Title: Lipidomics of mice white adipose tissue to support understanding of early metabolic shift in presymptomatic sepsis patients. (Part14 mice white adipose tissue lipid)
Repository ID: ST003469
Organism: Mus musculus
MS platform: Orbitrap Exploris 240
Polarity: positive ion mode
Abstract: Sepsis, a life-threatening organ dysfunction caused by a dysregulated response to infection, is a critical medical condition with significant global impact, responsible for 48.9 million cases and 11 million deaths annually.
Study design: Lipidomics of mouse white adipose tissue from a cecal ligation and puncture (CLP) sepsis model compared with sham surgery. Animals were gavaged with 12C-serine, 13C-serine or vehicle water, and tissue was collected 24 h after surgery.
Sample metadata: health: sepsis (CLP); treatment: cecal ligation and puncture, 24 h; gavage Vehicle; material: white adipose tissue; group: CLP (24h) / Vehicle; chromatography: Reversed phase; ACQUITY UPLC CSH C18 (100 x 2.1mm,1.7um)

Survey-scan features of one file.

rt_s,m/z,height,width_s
119,523.098,8.3e5,4
120,298.347,5.9e6,5
120,559.131,4.8e6,3
120,225.043,3.3e6,4
120,227.022,1.5e6,4
120,503.107,1.0e6,3
121,445.120,4.4e6,4
121,297.082,4.3e6,4
121,299.062,3.5e6,4
121,375.094,3.5e6,4
121,315.093,3.5e6,4
121,568.192,2.2e6,5
121,281.052,2.2e6,4
121,203.086,1.6e6,5
121,225.061,1.2e6,4
121,248.059,1.1e6,5
121,490.426,7.8e5,5
121,462.371,7.7e5,12
121,227.453,7.7e5,5
121,250.038,7.6e5,5
121,581.189,7.5e5,4
121,399.326,7.5e5,5
122,417.337,3.0e6,4
122,224.063,1.5e6,5
122,523.324,1.9e6,4
122,439.318,1.0e6,5
122,560.416,9.6e5,3
123,518.369,5.5e6,4
123,574.431,4.0e6,4
123,546.400,4.0e6,3
123,539.298,7.7e5,5
126,492.405,7.6e5,4
126,548.467,7.2e5,3
127,472.363,6.0e6,5
127,201.112,4.4e6,5
127,500.395,4.0e6,3
127,477.319,3.6e6,4
127,514.411,1.8e6,3
127,493.293,1.2e6,3
128,714.605,1.5e6,3
